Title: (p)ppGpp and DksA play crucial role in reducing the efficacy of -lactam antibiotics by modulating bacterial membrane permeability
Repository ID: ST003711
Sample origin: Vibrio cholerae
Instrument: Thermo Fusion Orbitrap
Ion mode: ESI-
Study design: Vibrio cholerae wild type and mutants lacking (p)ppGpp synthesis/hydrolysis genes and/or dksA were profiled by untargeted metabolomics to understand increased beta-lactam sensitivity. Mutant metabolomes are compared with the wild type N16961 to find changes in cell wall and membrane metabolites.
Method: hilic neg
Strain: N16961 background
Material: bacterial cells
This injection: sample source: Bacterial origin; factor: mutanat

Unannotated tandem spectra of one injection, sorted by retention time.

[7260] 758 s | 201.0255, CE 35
m/z 53.9455 : 0.11 / 59.0135 : 1.00 / 65.9438 : 0.12 / 149.1520 : 0.11 / 176.1823 : 0.12.

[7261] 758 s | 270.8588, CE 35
m/z 60.6523 : 0.81 / 61.8337 : 0.77 / 61.8740 : 0.73 / 63.3889 : 0.89 / 73.8114 : 0.77 / 76.8273 : 0.95 / 80.0486 : 0.81 / 86.4597 : 0.83 / 113.1935 : 0.77 / 173.7531 : 0.94 / 187.7366 : 1.00 / 202.2414 : 0.81 / 266.1519 : 0.91.

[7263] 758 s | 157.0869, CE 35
m/z 59.0135 : 1.00.

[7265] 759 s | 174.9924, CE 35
m/z 57.3768 : 0.21 / 59.0136 : 1.00 / 73.0502 : 0.18 / 91.6753 : 0.18 / 110.4357 : 0.20 / 111.0224 : 0.17 / 145.2952 : 0.24 / 149.2107 : 0.22.

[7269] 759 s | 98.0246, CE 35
m/z 70.8604 : 0.92 / 83.9858 : 1.00.

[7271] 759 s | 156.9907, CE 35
m/z 59.0135 : 1.00.

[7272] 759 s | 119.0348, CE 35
m/z 59.0135 : 1.00.

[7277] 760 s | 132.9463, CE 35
m/z 53.7971 : 0.18 / 55.6273 : 0.16 / 59.0135 : 1.00 / 59.2969 : 0.14 / 61.0000 : 0.15 / 65.2051 : 0.17 / 66.5365 : 0.16 / 71.0133 : 0.21 / 128.5279 : 0.19.

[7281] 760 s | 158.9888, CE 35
m/z 59.0135 : 1.00.

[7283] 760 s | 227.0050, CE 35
m/z 59.0135 : 1.00 / 61.0815 : 0.05 / 148.9725 : 0.14 / 166.9833 : 0.19.

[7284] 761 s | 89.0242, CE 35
m/z 59.0133 : 0.49 / 76.2291 : 0.41 / 83.5393 : 0.40 / 89.0239 : 1.00.

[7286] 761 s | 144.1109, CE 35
m/z 50.5225 : 0.65 / 54.2204 : 0.63 / 59.2971 : 0.85 / 61.9879 : 1.00 / 99.3195 : 0.74 / 108.4347 : 0.67 / 117.3310 : 0.74 / 137.1967 : 0.68 / 144.1106 : 0.83.

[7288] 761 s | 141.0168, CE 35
m/z 59.0135 : 1.00.

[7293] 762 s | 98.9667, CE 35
m/z 55.6459 : 0.21 / 59.0134 : 0.30 / 60.9926 : 1.00 / 71.7476 : 0.21 / 75.2111 : 0.20 / 85.9096 : 0.23 / 91.4540 : 0.25.

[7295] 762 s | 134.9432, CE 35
m/z 59.0134 : 1.00 / 91.9917 : 0.40.

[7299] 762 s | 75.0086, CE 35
m/z 54.1347 : 0.53 / 55.1861 : 0.48 / 56.6981 : 0.44 / 56.7976 : 0.39 / 57.6481 : 0.38 / 58.1056 : 0.39 / 64.5808 : 0.49 / 75.0083 : 1.00.

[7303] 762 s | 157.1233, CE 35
m/z 59.0135 : 1.00.

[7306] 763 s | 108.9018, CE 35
m/z 50.7999 : 0.94 / 62.7206 : 0.92 / 62.7227 : 1.00 / 65.3507 : 0.86 / 67.0297 : 0.89 / 67.6574 : 0.90 / 74.2727 : 0.78 / 83.6615 : 0.96 / 91.6758 : 0.84 / 92.9005 : 0.91 / 103.6883 : 0.91.

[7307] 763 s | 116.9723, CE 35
m/z 54.0121 : 0.33 / 59.0134 : 1.00 / 76.0128 : 0.34 / 99.9254 : 0.43.

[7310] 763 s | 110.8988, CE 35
m/z 51.7709 : 0.84 / 57.1213 : 0.81 / 61.2932 : 0.84 / 64.8531 : 0.87 / 67.2606 : 1.00 / 71.1587 : 0.95 / 75.1873 : 0.85 / 89.7917 : 0.99 / 91.6460 : 0.98 / 94.3208 : 0.91 / 96.1239 : 0.87.

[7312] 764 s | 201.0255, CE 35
m/z 53.1301 : 0.13 / 53.1777 : 0.12 / 59.0135 : 1.00 / 63.2463 : 0.11 / 71.5713 : 0.12 / 73.5948 : 0.11 / 87.4753 : 0.11 / 95.7157 : 0.14 / 102.3668 : 0.13 / 107.8474 : 0.12 / 139.4988 : 0.12 / 145.6456 : 0.12 / 157.0454 : 0.12 / 173.5432 : 0.52.

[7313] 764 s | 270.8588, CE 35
m/z 56.3337 : 0.80 / 71.6487 : 0.83 / 74.2550 : 0.90 / 78.4069 : 0.88 / 78.5646 : 0.82 / 99.4193 : 1.00 / 144.0959 : 0.86 / 148.4751 : 0.87 / 209.6759 : 0.92 / 216.5788 : 0.90 / 227.8871 : 0.90.

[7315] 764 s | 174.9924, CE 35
m/z 53.4431 : 0.18 / 56.1036 : 0.19 / 59.0135 : 1.00 / 64.9083 : 0.19 / 69.5544 : 0.20 / 86.3141 : 0.17 / 113.2276 : 0.20 / 138.7789 : 0.21.

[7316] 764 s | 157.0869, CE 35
m/z 59.0135 : 1.00.

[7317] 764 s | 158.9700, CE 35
m/z 59.0135 : 1.00 / 60.0168 : 0.04 / 61.0176 : 0.06.

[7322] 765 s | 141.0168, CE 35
m/z 59.0135 : 1.00.

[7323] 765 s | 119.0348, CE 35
m/z 59.0135 : 1.00.

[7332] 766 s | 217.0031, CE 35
m/z 50.0850 : 0.06 / 58.1444 : 0.07 / 59.0135 : 1.00 / 60.7065 : 0.06 / 79.7839 : 0.07 / 97.6942 : 0.06 / 121.7572 : 0.07 / 124.2232 : 0.07 / 174.9920 : 0.26 / 217.0024 : 0.08.

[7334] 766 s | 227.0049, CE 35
m/z 59.0135 : 1.00 / 156.0886 : 0.06 / 166.9831 : 0.27 / 200.8115 : 0.05.

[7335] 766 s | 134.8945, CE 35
m/z 59.0134 : 0.92 / 99.9253 : 0.45 / 107.0360 : 0.46 / 134.8942 : 1.00.

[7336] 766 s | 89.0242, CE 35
m/z 53.4827 : 0.55 / 66.0257 : 0.54 / 68.6425 : 0.50 / 69.5049 : 0.62 / 73.4972 : 0.53 / 80.1378 : 0.49 / 83.8236 : 0.50 / 89.0240 : 1.00.

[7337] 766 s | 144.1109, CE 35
m/z 56.8156 : 0.58 / 61.9880 : 1.00 / 64.1139 : 0.61 / 72.3110 : 0.60 / 119.9951 : 0.63.

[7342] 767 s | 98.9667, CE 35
m/z 51.5565 : 0.22 / 55.3581 : 0.24 / 59.0134 : 0.43 / 60.6486 : 0.24 / 60.9926 : 1.00 / 66.9117 : 0.22 / 79.4895 : 0.23 / 83.5648 : 0.21 / 91.2953 : 0.22.

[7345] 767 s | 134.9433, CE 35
m/z 59.0134 : 1.00 / 87.0864 : 0.43 / 108.1302 : 0.44 / 109.0204 : 0.39 / 118.9579 : 0.42.

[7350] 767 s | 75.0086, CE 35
m/z 75.0084 : 1.00.

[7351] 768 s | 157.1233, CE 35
m/z 59.0135 : 1.00.

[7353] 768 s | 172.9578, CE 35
m/z 59.0134 : 0.56 / 69.0428 : 0.38 / 149.9864 : 0.61 / 149.9989 : 0.51 / 150.0055 : 0.65 / 152.0573 : 0.37 / 154.9463 : 1.00.

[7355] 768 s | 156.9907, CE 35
m/z 59.0135 : 1.00.

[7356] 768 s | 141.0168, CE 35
m/z 59.0135 : 1.00.

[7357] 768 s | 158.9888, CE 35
m/z 59.0135 : 1.00 / 61.0176 : 0.04.

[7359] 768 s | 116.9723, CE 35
m/z 55.9597 : 0.36 / 59.0133 : 1.00 / 60.0908 : 0.34 / 69.9215 : 0.30 / 74.9649 : 0.33 / 99.9253 : 0.41 / 110.0397 : 0.35.

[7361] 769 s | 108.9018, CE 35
m/z 51.3294 : 0.97 / 53.4797 : 0.89 / 56.6705 : 0.92 / 62.8375 : 0.88 / 64.2365 : 0.88 / 70.1186 : 0.81 / 72.5783 : 1.00 / 76.6341 : 0.81 / 81.1613 : 0.88 / 83.4223 : 0.82.

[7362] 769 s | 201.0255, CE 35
m/z 59.0135 : 1.00 / 61.9786 : 0.11 / 131.0924 : 0.13 / 131.9393 : 0.14 / 170.0937 : 0.14.

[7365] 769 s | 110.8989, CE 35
m/z 53.4760 : 0.88 / 63.4053 : 0.90 / 66.0483 : 0.89 / 70.8175 : 1.00 / 75.6806 : 0.87 / 83.6933 : 0.87 / 99.8482 : 1.00 / 103.7581 : 0.90.

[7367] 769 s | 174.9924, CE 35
m/z 53.1248 : 0.21 / 55.7907 : 0.18 / 59.0135 : 1.00 / 60.7004 : 0.18 / 79.0510 : 0.19 / 84.2745 : 0.18 / 87.7719 : 0.20 / 88.6380 : 0.19 / 93.8277 : 0.19 / 96.2952 : 0.19 / 96.4851 : 0.20 / 99.4927 : 0.19 / 113.5354 : 0.21 / 117.2866 : 0.20.

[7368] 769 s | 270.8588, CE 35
m/z 59.0134 : 1.00 / 62.0875 : 0.70 / 72.0851 : 0.67 / 91.1145 : 0.67 / 132.1572 : 0.71 / 136.9530 : 0.76.

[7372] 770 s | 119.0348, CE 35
m/z 59.0135 : 1.00.

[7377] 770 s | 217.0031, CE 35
m/z 59.0135 : 1.00 / 64.0693 : 0.06 / 65.3277 : 0.06 / 77.3554 : 0.06 / 93.3630 : 0.06 / 157.7541 : 0.07 / 174.9921 : 0.25.

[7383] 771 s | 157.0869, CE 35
m/z 59.0135 : 1.00.

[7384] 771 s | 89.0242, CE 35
m/z 50.5788 : 0.33 / 54.4371 : 0.44 / 81.8624 : 0.32 / 82.1614 : 0.31 / 86.8281 : 0.34 / 89.0239 : 1.00.

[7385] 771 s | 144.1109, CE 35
m/z 50.3470 : 0.70 / 60.6492 : 0.73 / 61.9879 : 1.00 / 65.7215 : 0.70 / 70.6394 : 0.72 / 73.7451 : 0.64 / 95.8389 : 0.64 / 102.9049 : 0.79 / 122.7489 : 0.65 / 137.9015 : 0.69 / 142.3489 : 0.66.

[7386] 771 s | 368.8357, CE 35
m/z 114.0431 : 0.76 / 132.9461 : 1.00 / 214.1516 : 0.63 / 223.8212 : 0.66.

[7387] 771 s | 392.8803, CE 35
m/z 59.0135 : 1.00 / 63.0196 : 0.21 / 85.0738 : 0.21 / 115.8437 : 0.29 / 137.9994 : 0.22 / 156.9902 : 0.41 / 283.8713 : 0.23 / 308.8320 : 0.25.

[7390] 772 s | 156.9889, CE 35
m/z 59.0135 : 1.00.

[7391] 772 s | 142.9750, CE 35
m/z 59.0135 : 1.00 / 80.9163 : 0.05.

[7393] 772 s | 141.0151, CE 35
m/z 59.0135 : 1.00.

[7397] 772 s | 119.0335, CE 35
m/z 59.0135 : 1.00.

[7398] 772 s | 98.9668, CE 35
m/z 59.0134 : 0.33 / 60.9926 : 1.00 / 87.4924 : 0.21 / 93.9810 : 0.24.

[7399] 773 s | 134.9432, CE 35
m/z 59.0134 : 1.00 / 59.7525 : 0.67 / 79.4300 : 0.58.

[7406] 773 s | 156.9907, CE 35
m/z 59.0135 : 1.00.

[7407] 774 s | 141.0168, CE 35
m/z 59.0135 : 1.00.

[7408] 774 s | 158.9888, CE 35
m/z 59.0135 : 1.00 / 61.0176 : 0.05.

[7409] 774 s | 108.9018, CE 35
m/z 56.5615 : 0.82 / 58.1673 : 0.77 / 58.6278 : 0.78 / 72.2019 : 0.84 / 74.0921 : 0.78 / 76.0800 : 0.83 / 76.5096 : 0.79 / 79.4463 : 0.91 / 82.8794 : 0.86 / 90.7020 : 1.00 / 95.4092 : 0.81 / 96.4247 : 0.82 / 105.5901 : 0.89 / 107.2243 : 0.86.

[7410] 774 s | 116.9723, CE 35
m/z 50.0781 : 0.32 / 52.1024 : 0.34 / 54.3763 : 0.31 / 54.5582 : 0.29 / 59.0134 : 1.00 / 79.3850 : 0.34 / 99.9253 : 0.43.

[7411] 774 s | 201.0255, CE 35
m/z 59.0135 : 1.00 / 75.9144 : 0.11 / 86.9638 : 0.14 / 185.0226 : 0.13.

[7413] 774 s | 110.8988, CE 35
m/z 58.1113 : 0.90 / 58.1368 : 1.00 / 91.3756 : 0.81 / 96.3065 : 0.93.

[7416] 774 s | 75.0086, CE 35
m/z 69.3995 : 0.38 / 75.0084 : 1.00.

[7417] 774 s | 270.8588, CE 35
m/z 59.0134 : 1.00 / 111.9096 : 0.63 / 182.0936 : 0.66 / 197.9617 : 0.60 / 204.9142 : 0.66.

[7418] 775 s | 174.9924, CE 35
m/z 59.0136 : 1.00 / 121.0899 : 0.18 / 128.0233 : 0.18 / 136.0221 : 0.18 / 153.1575 : 0.20.

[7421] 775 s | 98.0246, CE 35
m/z 51.3550 : 0.99 / 54.7475 : 0.89 / 69.4330 : 1.00 / 74.8334 : 0.95 / 87.3568 : 0.94.

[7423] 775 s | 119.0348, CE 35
m/z 59.0135 : 1.00.

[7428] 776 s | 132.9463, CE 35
m/z 52.7734 : 0.16 / 54.8361 : 0.15 / 59.0135 : 1.00 / 82.2372 : 0.13 / 90.9607 : 0.14 / 91.3740 : 0.14 / 95.6037 : 0.14 / 95.8448 : 0.15 / 115.0031 : 0.28.

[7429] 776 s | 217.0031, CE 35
m/z 59.0135 : 1.00 / 119.8408 : 0.07 / 174.9919 : 0.28 / 217.0020 : 0.10.

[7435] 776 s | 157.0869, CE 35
m/z 59.0135 : 1.00.

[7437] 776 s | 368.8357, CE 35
m/z 59.0135 : 0.37 / 132.9457 : 1.00 / 178.1977 : 0.41 / 349.3977 : 0.43.

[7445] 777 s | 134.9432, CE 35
m/z 55.0622 : 0.43 / 59.0135 : 1.00 / 79.0057 : 0.39 / 129.0985 : 0.49.

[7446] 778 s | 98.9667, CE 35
m/z 59.0134 : 0.47 / 60.9928 : 1.00 / 61.9699 : 0.22 / 62.9800 : 0.23 / 89.8973 : 0.19.

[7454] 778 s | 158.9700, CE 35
m/z 59.0135 : 1.00 / 61.0176 : 0.06.

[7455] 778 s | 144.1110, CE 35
m/z 51.3755 : 0.60 / 53.4468 : 0.72 / 61.9880 : 1.00 / 66.2796 : 0.62 / 67.1552 : 0.79 / 68.5381 : 0.53 / 72.7819 : 0.50 / 79.8727 : 0.65 / 99.0790 : 0.62 / 105.2338 : 0.61 / 134.2675 : 0.64.

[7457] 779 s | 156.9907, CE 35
m/z 59.0135 : 1.00.

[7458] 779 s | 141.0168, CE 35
m/z 59.0135 : 1.00.

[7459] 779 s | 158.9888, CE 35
m/z 59.0135 : 1.00 / 61.0176 : 0.05.

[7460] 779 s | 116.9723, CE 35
m/z 59.0134 : 1.00 / 71.0452 : 0.31 / 73.0291 : 0.39 / 99.9253 : 0.61.

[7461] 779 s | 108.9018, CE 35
m/z 71.5387 : 0.98 / 73.2201 : 0.93 / 76.8444 : 1.00 / 94.8144 : 0.83.

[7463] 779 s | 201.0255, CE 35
m/z 59.0135 : 1.00 / 68.9918 : 0.11 / 122.0703 : 0.12 / 123.9290 : 0.13.

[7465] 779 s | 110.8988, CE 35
m/z 58.8447 : 0.92 / 65.2482 : 0.88 / 96.1018 : 0.88 / 96.4398 : 0.86 / 98.4227 : 1.00.

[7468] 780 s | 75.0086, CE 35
m/z 50.0317 : 0.70 / 56.0274 : 0.68 / 56.8128 : 0.48 / 60.1312 : 0.54 / 60.4045 : 0.53 / 75.0083 : 1.00.

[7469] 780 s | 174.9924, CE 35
m/z 59.0134 : 1.00 / 85.8636 : 0.21 / 117.8406 : 0.22 / 162.8158 : 0.21.

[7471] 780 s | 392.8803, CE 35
m/z 59.0134 : 1.00 / 156.9903 : 0.37 / 199.0124 : 0.24 / 218.2343 : 0.26 / 273.7305 : 0.28 / 386.8603 : 0.26.

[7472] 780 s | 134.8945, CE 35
m/z 59.0133 : 1.00 / 98.0262 : 0.30 / 134.8942 : 0.95.

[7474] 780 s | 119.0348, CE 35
m/z 59.0135 : 1.00.
